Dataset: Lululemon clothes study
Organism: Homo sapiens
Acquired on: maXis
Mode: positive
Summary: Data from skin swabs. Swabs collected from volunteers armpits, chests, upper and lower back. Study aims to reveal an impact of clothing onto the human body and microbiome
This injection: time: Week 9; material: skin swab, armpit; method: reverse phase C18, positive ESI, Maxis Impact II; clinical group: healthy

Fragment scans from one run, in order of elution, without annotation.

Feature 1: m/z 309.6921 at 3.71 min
strong (>30%): 179.0481 162.0213 144.0119
medium (5-30%): 292.2184 291.2076 290.2141 286.2019 281.1781 263.2385 262.2131 257.1921 249.1414 248.1679 227.1265 207.1436 205.1507 181.0440 180.0515 177.0322 177.0057 145.1096 145.0617 116.0148 95.0846 95.0604 86.0410 85.0269 83.0854

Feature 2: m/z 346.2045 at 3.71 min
strong (>30%): 346.2049 331.1767 330.1861 327.2322 311.2085 257.1001 243.0992 225.1837 225.1644 195.1759 179.0517 162.0203 111.0455 99.0468 93.0691
medium (5-30%): 344.2928 227.2033 219.1413 218.0195 197.0963 190.1852 186.0852 143.0730 110.1053 109.1004 104.1078 96.0884 95.0895

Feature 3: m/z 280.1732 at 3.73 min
strong (>30%): 280.1762 272.1826 272.1367 258.1743 257.1737 244.1563 237.1805 237.0854 221.1714 220.1656 163.1148 151.1152 144.1063 133.1009 113.0460 105.0003 99.0810 99.0642 97.1031 95.0866 85.0252
medium (5-30%): 181.1043 175.1403 135.1175 117.0877 109.0505 105.0738 100.0842

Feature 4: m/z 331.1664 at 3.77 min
strong (>30%): 276.1755 271.1460 262.1441 238.1687 233.1451 207.0947 205.0393 198.1320 185.0771 184.0991 184.0725 179.0533 162.0266 149.0629 144.0130 139.0872 139.0512 122.0271 116.0242 104.1097
medium (5-30%): 304.2094 295.1917 215.1472 188.0926 151.0452 140.0495 105.0716 83.0889

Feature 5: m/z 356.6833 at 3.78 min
strong (>30%): 258.1095 184.0735 179.0490 162.0226 104.1063
medium (5-30%): 356.6849 355.1358 348.1802 268.1649 256.2194 238.1257 187.0589 185.0739 184.1026 181.0480 179.0862 176.1561 165.0251 163.1145 160.1876 147.0857 144.0110 139.0732 125.0032 116.0175 99.0826 99.0655 77.0263

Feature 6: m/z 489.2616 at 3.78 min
strong (>30%): 489.2593 275.1973 179.0467
medium (5-30%): 487.1792 472.2295 441.3445 427.2757 356.1623 311.2190 293.2146 279.0290 257.1852 253.2032 251.1995 230.2027 229.1906 195.0414 175.1426 173.1349 171.1309 167.1002 162.0212 155.0710 145.0607 141.1310 126.0624 111.0476 107.0899

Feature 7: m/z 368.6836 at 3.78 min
strong (>30%): 367.1546 184.0743
medium (5-30%): 361.1935 357.2417 353.2031 352.1650 333.2018 318.1729 269.1899 249.1475 217.0677 212.9910 210.1206 208.1219 207.0976 179.0356 171.0970 170.1190 167.0678 145.0879 145.0581 142.0765 123.0818 120.0889 116.0254 107.0878 104.1064 95.0837

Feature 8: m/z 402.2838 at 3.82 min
strong (>30%): 402.2841
medium (5-30%): 386.2417 385.2326 369.1811 367.2280 366.2711 362.6935 343.2251 341.2394 330.6689 323.1758 245.1725 227.2118 227.1779 213.1507 210.1780 205.1575 199.1703 180.0521 177.1648 163.1488 159.0736 146.0513 145.0464 114.0474 113.0712 105.0674 99.0823

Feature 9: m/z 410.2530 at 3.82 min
strong (>30%): 410.2533
medium (5-30%): 273.1816 235.0928 213.1304 195.1140 185.1321 171.1118 147.0769 105.0672 101.0605 85.0278
weak (<5%): 395.2789 375.2245 350.2000 285.1461 279.2150 211.1521 209.1745 203.1414 191.0867 169.1021 161.0935 157.0548 149.0581 121.0377 119.0891 95.0878 86.0316

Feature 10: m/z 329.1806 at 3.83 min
strong (>30%): 184.0739 122.0276 104.1070
medium (5-30%): 327.0899 309.1683 295.1973 269.1775 258.1358 258.1095 253.2029 243.2106 214.0325 197.1462 185.0756 181.1413 179.1553 173.1268 171.1020 170.1266 163.0635 161.1517 161.1349 125.0014 123.0839 105.1099 96.0863 92.0726 86.1018

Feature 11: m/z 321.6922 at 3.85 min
strong (>30%): 321.6922 284.1884 266.1087 162.0211 161.1316 116.0153 105.0695
medium (5-30%): 314.1891 259.1443 213.1346 204.1220 195.1133 182.1238 181.0691 163.0307 155.1465 146.0682 145.1047 133.1029 129.0628 123.0310 104.1082 100.1059 99.0805 97.0990 91.0513 83.1016 83.0861

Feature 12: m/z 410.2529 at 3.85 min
strong (>30%): 410.2530
medium (5-30%): 391.1897 383.2097 376.6651 363.1794 351.2072 321.6921 291.1840 265.0669 254.1387 251.1822 249.1546 239.1501 231.1554 225.1037 215.1267 213.1237 203.1489 195.1160 194.1548 174.1031 161.0912 147.0804 139.0755 121.0729 111.1084 107.0836 103.0341

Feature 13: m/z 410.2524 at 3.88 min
strong (>30%): 410.2548
medium (5-30%): 408.1991 393.2036 373.2323 305.1885 293.1553 281.1323 248.0519 222.1616 213.1162 203.1422 195.1135 185.1390 185.1004 174.1033 171.0974 169.0869 163.1172 163.0257 149.0988 148.0899 135.0794 133.0962 129.0924 129.0697 109.0630 107.0499 105.0719

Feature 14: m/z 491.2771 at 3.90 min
strong (>30%): 491.2739 177.0302
medium (5-30%): 489.3094 489.2617 476.2757 475.3230 475.2188 471.2698 455.2335 419.1969 376.1786 335.1424 307.1238 306.7121 303.1165 298.1855 295.2195 277.2190 273.1887 259.2107 249.2263 197.0935 195.0457 189.1156 182.0783 163.1172 133.1031 95.0837

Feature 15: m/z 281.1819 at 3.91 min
strong (>30%): 221.1759 181.1635 147.1171 122.0283 100.0840 99.0814
medium (5-30%): 281.1840 279.2111 274.1339 264.1955 263.1219 261.2227 243.0555 238.1471 203.1447 181.1562 174.1031 163.2137 163.1488 162.1114 161.0937 157.0948 144.1013 121.1035 97.0649 94.9807 85.0269 77.0071

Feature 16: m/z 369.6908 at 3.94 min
strong (>30%): 253.1951 213.1635 184.0735
medium (5-30%): 369.6870 354.1693 352.1741 351.1615 311.1227 281.1698 272.2143 271.2065 260.1583 255.1974 254.1980 239.1387 225.1611 214.1671 197.1317 185.0767 184.1064 183.1190 179.0503 162.0233 159.1195 145.1028 111.0820 104.1076 93.0690

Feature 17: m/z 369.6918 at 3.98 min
strong (>30%): 369.6913 253.1947 184.0735 162.0214 104.1074
medium (5-30%): 351.1631 281.1695 272.2088 271.2051 258.1114 254.1994 213.1647 211.1464 197.1337 189.1249 185.0783 183.1187 171.1145 159.1163 157.1008 145.0998 144.0122 124.9996 116.0171 99.0826
weak (<5%): 214.1674 147.0820 131.0851

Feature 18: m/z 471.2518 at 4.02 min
strong (>30%): 471.2547 469.2528 371.2182 357.1505 331.1899 293.2089 275.1739 253.1717 197.1327 195.0773 189.0345 187.1489 181.0513 179.0498 170.1113 163.0282 157.0975 130.0502 99.0805
medium (5-30%): 469.1979 450.2589 442.6847 437.2752 339.1574 263.1577 238.0952 231.1315 178.1343

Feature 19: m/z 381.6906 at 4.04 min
strong (>30%): 379.2078 365.2129 352.2495 345.2060 297.0963 293.1792 264.0726 258.1083 237.0300 198.1388 195.1051 192.0683 189.0690 184.0737 179.0517 178.0963 166.0629 149.1362 137.1331 131.0911 127.0886 126.0043 123.0443 119.0862 117.0703 109.1035 107.0878 104.1071

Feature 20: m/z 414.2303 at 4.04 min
strong (>30%): 414.2320 412.2717 301.1342 300.1258 293.2134 143.1086 97.0645
medium (5-30%): 396.6942 277.2167 276.1937 275.1994 258.2060 197.1279 185.0813 183.1132 181.0461 174.0980 171.0606 168.0540 163.1128 161.0710 145.1038 142.9397 137.1354 122.0281 97.0983 94.0360 85.0169

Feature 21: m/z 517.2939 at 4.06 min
strong (>30%): 517.2935
medium (5-30%): 514.7498 501.2872 500.2854 437.2749 340.2562 339.2511 321.2413 303.2308 303.1024 301.1501 299.1766 295.2627 279.2355 275.2391 267.2064 239.1379 238.1842 227.1341 223.0528 179.0492 165.0891 163.1502 162.0208 133.1030 127.1098 117.0660 95.0876

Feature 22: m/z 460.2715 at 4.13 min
strong (>30%): 460.2723
medium (5-30%): 443.1389 414.2736 340.2509 339.2501 303.2323 243.2108 207.1366 189.1181 173.1331 171.1128 163.1482 131.0849 122.0283 95.0876
weak (<5%): 434.0370 425.1339 302.1705 267.2103 261.2157 261.0330 231.0617 227.1300 137.0854 136.1252 130.0648 121.1037 99.0829

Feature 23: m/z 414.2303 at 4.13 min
strong (>30%): 414.2300 293.2110
medium (5-30%): 396.2290 294.2128 276.2040 275.2003 258.1946 257.1882 201.1272 195.1351 179.1060 177.1279 161.0958 159.1156 133.1013 131.0851 122.0273 119.0863 105.0695 99.0813
weak (<5%): 368.2230 302.1418 277.2173 233.1851 230.1998 215.1796 167.1418 141.0680

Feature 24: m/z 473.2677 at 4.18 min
strong (>30%): 473.2664 179.0476
medium (5-30%): 471.2930 470.2845 461.1495 457.2618 456.2329 455.2215 453.2464 370.2386 296.2363 295.2262 278.2196 277.2176 259.2047 254.1672 195.1363 193.1611 189.1235 175.1741 175.1437 165.1324 162.0202 161.1336 149.1336 133.1006 128.1120 91.0665

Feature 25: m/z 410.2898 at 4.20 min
strong (>30%): 410.2894
medium (5-30%): 392.2795 390.2194 371.1906 323.1365 318.2117 317.0972 308.1328 279.1120 272.2149 255.2128 253.1047 241.1528 229.1281 209.1504 187.1513 179.1660 175.1451 173.0640 171.1229 159.1055 149.1360 139.1130 138.1352 112.9950 109.1002 99.0411 95.0855

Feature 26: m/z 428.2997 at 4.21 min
strong (>30%): 428.3020
medium (5-30%): 426.3003 411.2911 410.2498 392.3111 363.1260 337.2012 318.1761 313.1978 295.1889 293.2222 289.1485 271.2169 267.1947 255.2014 253.1491 241.1095 227.1339 226.1924 223.1507 205.1303 190.0833 171.1385 147.0784 147.0615 133.0592 125.0960 97.0727

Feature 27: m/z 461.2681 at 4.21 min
strong (>30%): 461.2718 445.1534 443.2538
medium (5-30%): 444.2729 443.1030 441.2247 427.3041 341.2740 336.2109 305.2399 278.2642 271.2202 260.0940 241.1837 231.1250 206.1270 197.1127 191.1941 191.0317 189.1043 182.0780 173.1302 163.1500 119.0848 100.0819 99.0823 99.0090 93.0709

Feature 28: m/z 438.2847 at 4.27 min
strong (>30%): 438.2823
medium (5-30%): 436.1722 427.7495 403.3099 379.2245 287.1983 245.1310 223.1421 203.1474 191.1806 190.1220 187.1434 185.1329 178.1198 173.1324 166.0604 161.9924 153.0725 147.0776 143.0848 131.0833 123.0355 117.0833 117.0682 109.0983 105.0706 99.0805 85.0188

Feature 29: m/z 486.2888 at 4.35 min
strong (>30%): 486.2896
medium (5-30%): 471.2547 449.2540 365.2687 354.2486 311.2332 305.2417 269.2061 263.0448 245.1422 227.1306 175.1587 167.0886 161.1305 159.1159 155.0947 141.0933 131.0795 129.0553 123.1151 123.0290 122.0282 121.0600 105.0717 101.0648 98.0170 95.0916 95.0450

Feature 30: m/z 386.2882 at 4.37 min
strong (>30%): 386.2899
medium (5-30%): 384.2687 371.2513 311.2248 266.2457 259.1994 255.2103 253.2036 244.1626 239.1290 229.0805 199.1118 193.1187 191.1788 190.0948 173.1184 165.1610 165.1252 145.1050 139.1157 130.0524 125.0950 99.0846 99.0443 97.1024 95.0857 93.0712 91.0553
